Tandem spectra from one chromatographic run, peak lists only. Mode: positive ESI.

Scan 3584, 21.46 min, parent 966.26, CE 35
# vs (over 50%)
465.09	740.35	877.03
# s (15 to 50%)
345.30	401.89	554.91	592.61	749.63	890.24	948.28

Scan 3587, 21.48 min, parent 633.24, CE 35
# vs (over 50%)
615.13
# s (15 to 50%)
560.02	583.38	597.13
# m (4 to 15%)
191.04	209.39	439.29	457.04	589.35	595.52

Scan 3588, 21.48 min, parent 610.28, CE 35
# vs (over 50%)
397.20	448.13
# s (15 to 50%)
195.08	398.19	449.18	577.24
# m (4 to 15%)
365.15	368.12	436.20	578.25

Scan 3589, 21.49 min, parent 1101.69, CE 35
# vs (over 50%)
665.27
# s (15 to 50%)
485.30	647.24	1043.46	1083.45
# m (4 to 15%)
339.18	486.24	504.17	607.28	892.25

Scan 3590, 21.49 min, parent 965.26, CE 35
# vs (over 50%)
863.23	943.49	946.99
# s (15 to 50%)
869.36	873.24	910.69	915.32	930.74	948.65	949.50

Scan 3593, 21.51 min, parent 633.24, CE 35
# vs (over 50%)
615.25
# s (15 to 50%)
191.19	231.12	554.06	561.84	572.39	589.50	597.16	614.40
# m (4 to 15%)
450.39

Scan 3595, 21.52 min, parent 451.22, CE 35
# vs (over 50%)
395.39	429.36	432.47	433.22	434.54	435.69
# s (15 to 50%)
269.30	295.11	324.85	330.58

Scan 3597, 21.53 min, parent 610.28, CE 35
# vs (over 50%)
397.22	448.22
# s (15 to 50%)
195.17	398.22	449.19	577.25
# m (4 to 15%)
236.12	365.23	368.17	436.08

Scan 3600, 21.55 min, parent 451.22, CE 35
# vs (over 50%)
295.76	432.97
# s (15 to 50%)
378.25	389.33	390.08	434.02	439.22	442.34
# m (4 to 15%)
235.51	391.81

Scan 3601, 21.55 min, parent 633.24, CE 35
# vs (over 50%)
610.68	615.07
# s (15 to 50%)
191.16	240.22	373.22	501.53	530.30	548.91	597.05
# m (4 to 15%)
280.38

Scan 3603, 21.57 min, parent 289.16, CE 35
# vs (over 50%)
253.03
# s (15 to 50%)
271.00
# m (4 to 15%)
235.16

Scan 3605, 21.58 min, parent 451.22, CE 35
# vs (over 50%)
433.32
# s (15 to 50%)
223.09	273.18	286.61	294.26	300.08	391.16	415.20	435.65	437.07

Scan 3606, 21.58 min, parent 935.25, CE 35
# vs (over 50%)
333.18	866.22
# s (15 to 50%)
465.00	667.40	913.05	916.39
# m (4 to 15%)
309.06	420.68	575.18	852.08

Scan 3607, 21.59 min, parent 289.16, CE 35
# vs (over 50%)
253.10
# s (15 to 50%)
270.97
# m (4 to 15%)
235.06

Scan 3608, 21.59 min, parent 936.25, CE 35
# vs (over 50%)
309.31	465.02	466.20	492.36	601.36	919.36
# s (15 to 50%)
383.46	450.33	857.79	904.97

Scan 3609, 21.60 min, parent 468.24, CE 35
# vs (over 50%)
289.04
# s (15 to 50%)
253.07
# m (4 to 15%)
217.29	235.26	271.17	288.38	449.83	450.88	452.70

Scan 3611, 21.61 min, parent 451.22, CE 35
# vs (over 50%)
393.50
# s (15 to 50%)
253.08	263.45	313.52	367.57	375.66	404.60	405.40	411.47	433.23

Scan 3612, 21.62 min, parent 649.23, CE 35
# vs (over 50%)
631.13
# s (15 to 50%)
592.57	632.10
# m (4 to 15%)
337.49	342.25	367.51	464.22	500.60	558.91	588.15

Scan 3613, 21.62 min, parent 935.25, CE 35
# vs (over 50%)
643.09	822.42	870.24
# s (15 to 50%)
401.41	579.53	763.63	773.09	784.80	811.07	891.33

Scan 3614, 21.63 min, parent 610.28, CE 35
# vs (over 50%)
397.20	448.18
# s (15 to 50%)
195.15	398.29	449.27	577.25
# m (4 to 15%)
236.16	365.18	368.15	436.17

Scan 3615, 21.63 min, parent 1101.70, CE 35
# vs (over 50%)
665.32
# s (15 to 50%)
647.34	1043.41	1083.52
# m (4 to 15%)
339.25	485.24	486.17	504.19	607.40	892.30

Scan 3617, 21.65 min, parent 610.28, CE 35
# vs (over 50%)
397.22	448.15
# s (15 to 50%)
195.11	365.21	398.18	449.18	577.25
# m (4 to 15%)
236.19	368.17	436.18

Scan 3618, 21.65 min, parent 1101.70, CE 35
# vs (over 50%)
665.29
# s (15 to 50%)
485.24	647.23	1043.38	1083.47
# m (4 to 15%)
339.20	486.32	504.23	607.35	892.42

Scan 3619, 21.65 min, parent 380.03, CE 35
# vs (over 50%)
311.94
# s (15 to 50%)
311.10
# m (4 to 15%)
310.08

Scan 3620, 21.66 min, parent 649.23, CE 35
# vs (over 50%)
631.21	632.17
# s (15 to 50%)
202.02	392.23	472.57	473.35	488.52	568.29	573.45
# m (4 to 15%)
459.23

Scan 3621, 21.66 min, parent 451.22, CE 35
# vs (over 50%)
289.20	412.99	433.07
# s (15 to 50%)
201.16	333.71	354.01	367.21	432.27	434.40	437.12

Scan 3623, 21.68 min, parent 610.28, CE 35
# vs (over 50%)
397.17	448.14
# s (15 to 50%)
195.08	365.18	398.23	449.16	577.28
# m (4 to 15%)
236.21	368.18	436.08

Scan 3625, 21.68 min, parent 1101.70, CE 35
# vs (over 50%)
665.17
# s (15 to 50%)
485.19	647.20	1043.36	1083.57
# m (4 to 15%)
339.21	486.25	504.25	607.19	988.36

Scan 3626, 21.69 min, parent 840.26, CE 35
# vs (over 50%)
522.12	592.16	677.08
# s (15 to 50%)
520.22	523.18	645.13	652.33	684.23	807.10	808.26

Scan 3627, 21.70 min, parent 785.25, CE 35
# vs (over 50%)
407.15	489.13	631.22	657.85	670.87	683.39	695.39	760.25	764.91	768.92

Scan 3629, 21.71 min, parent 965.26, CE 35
# vs (over 50%)
333.02	518.28	808.96	836.25	836.97	933.53
# s (15 to 50%)
375.13	417.40	755.56	829.16

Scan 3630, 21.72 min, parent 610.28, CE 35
# vs (over 50%)
397.18	448.21
# s (15 to 50%)
195.15	398.24	449.19	577.21
# m (4 to 15%)
236.18	365.20	368.13	436.19

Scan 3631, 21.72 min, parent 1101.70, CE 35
# vs (over 50%)
665.29
# s (15 to 50%)
485.32	647.32	1043.42	1083.58
# m (4 to 15%)
339.18	391.32	486.16	504.22	607.34

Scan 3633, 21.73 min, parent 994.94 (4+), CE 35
# vs (over 50%)
1248.76	1249.63
# s (15 to 50%)
922.47	966.25	1211.24	1231.25	1242.95	1276.58	1277.27	1287.32

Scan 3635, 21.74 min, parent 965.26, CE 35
# vs (over 50%)
333.16	339.01
# s (15 to 50%)
321.20	375.01	465.12	494.95	537.30	831.97	895.87	941.26

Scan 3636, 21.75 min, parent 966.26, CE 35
# vs (over 50%)
465.16	467.41	931.29	933.42
# s (15 to 50%)
340.17	466.06	627.20	921.37	932.39	934.37

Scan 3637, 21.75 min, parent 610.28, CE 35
# vs (over 50%)
397.22	448.22
# s (15 to 50%)
195.10	398.19	449.19	577.18
# m (4 to 15%)
365.22	368.23	436.09	578.33

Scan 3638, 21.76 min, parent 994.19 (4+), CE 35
# vs (over 50%)
1248.78
# s (15 to 50%)
970.11	1166.83	1209.99	1210.84	1243.67	1249.60	1258.28	1276.99	1287.38

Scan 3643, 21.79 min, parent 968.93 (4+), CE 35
# vs (over 50%)
908.31	951.20	953.05	1230.71	1237.56	1242.51	1243.32	1248.45
# s (15 to 50%)
899.87	927.47

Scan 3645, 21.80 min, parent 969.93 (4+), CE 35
# vs (over 50%)
932.69	941.40	951.50	953.46	1210.67	1237.12	1243.46	1248.15	1248.94	1253.18

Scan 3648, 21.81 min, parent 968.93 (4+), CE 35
# vs (over 50%)
899.67	927.99	951.69	1210.53	1242.92	1248.34
# s (15 to 50%)
935.41	1172.30	1231.47	1243.76

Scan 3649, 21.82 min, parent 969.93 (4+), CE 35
# vs (over 50%)
932.01	932.98	936.48	945.35	953.42	1225.26	1242.68	1243.73	1247.65	1248.50

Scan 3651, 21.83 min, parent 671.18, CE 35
# vs (over 50%)
347.04
# m (4 to 15%)
332.12	508.91

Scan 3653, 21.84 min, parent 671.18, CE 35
# vs (over 50%)
347.10
# m (4 to 15%)
332.08

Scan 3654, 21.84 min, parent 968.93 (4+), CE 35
# vs (over 50%)
908.08	927.85	936.83	1243.12	1247.82
# s (15 to 50%)
904.48	935.70	1231.19	1237.61	1248.64

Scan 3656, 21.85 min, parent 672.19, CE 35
# vs (over 50%)
347.06	348.09
# m (4 to 15%)
332.09	333.12	495.16	509.01

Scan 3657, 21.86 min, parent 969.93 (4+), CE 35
# vs (over 50%)
928.72	932.46	933.84	936.06	937.00	951.78	1167.78	1243.34	1248.27	1253.79

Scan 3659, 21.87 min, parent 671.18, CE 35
# vs (over 50%)
347.10
# m (4 to 15%)
332.13	508.97

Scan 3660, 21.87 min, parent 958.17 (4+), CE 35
# vs (over 50%)
921.33	925.99	933.05	1223.09	1228.75	1229.61	1233.61	1234.63	1240.11
# s (15 to 50%)
888.82

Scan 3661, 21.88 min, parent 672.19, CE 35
# vs (over 50%)
347.13	348.21
# s (15 to 50%)
495.16
# m (4 to 15%)
332.09	333.10	496.18	509.89

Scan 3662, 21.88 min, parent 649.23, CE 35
# vs (over 50%)
303.13	317.38	517.40	574.42	614.52
# s (15 to 50%)
518.31	605.52	627.02	631.64

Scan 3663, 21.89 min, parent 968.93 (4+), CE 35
# vs (over 50%)
953.40	1243.12	1248.63
# s (15 to 50%)
908.33	932.47	936.60	948.88	951.33	1236.82	1243.85

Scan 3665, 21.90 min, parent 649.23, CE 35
# vs (over 50%)
207.11	631.32
# s (15 to 50%)
189.22	377.26	520.07	564.43	576.00	592.02	622.42	626.87

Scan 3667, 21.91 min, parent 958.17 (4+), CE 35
# vs (over 50%)
897.55	925.72	937.97	1174.58	1196.25	1228.93	1234.18	1239.28	1240.34
# s (15 to 50%)
1223.36

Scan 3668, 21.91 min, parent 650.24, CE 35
# vs (over 50%)
336.23	488.00	489.46	621.89	632.32
# s (15 to 50%)
225.94	361.37	386.94	527.06	618.07

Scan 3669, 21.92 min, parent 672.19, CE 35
# vs (over 50%)
496.23
# s (15 to 50%)
347.13	348.18	452.12	495.09
# m (4 to 15%)
451.00	510.18	653.41

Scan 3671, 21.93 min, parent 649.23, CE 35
# vs (over 50%)
261.45	279.21	329.03	421.17	428.04	462.43	487.27	617.30	631.11
# s (15 to 50%)
623.29

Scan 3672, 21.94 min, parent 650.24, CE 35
# vs (over 50%)
225.06	474.09	489.31
# s (15 to 50%)
207.20	404.58	412.15	455.30	550.35	552.67	606.38

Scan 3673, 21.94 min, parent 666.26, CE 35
# vs (over 50%)
210.30	487.11	508.16
# s (15 to 50%)
339.41	476.29	536.56	636.80	647.27

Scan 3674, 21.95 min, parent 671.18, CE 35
# vs (over 50%)
495.25
# s (15 to 50%)
451.27

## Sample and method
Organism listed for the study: Spinacia oleracea
Acquired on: LTQ-FT (Thermo Fisher Scientific)
Sample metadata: tissue: leaf; treatment: UV cut film; cultivar: Kanaji
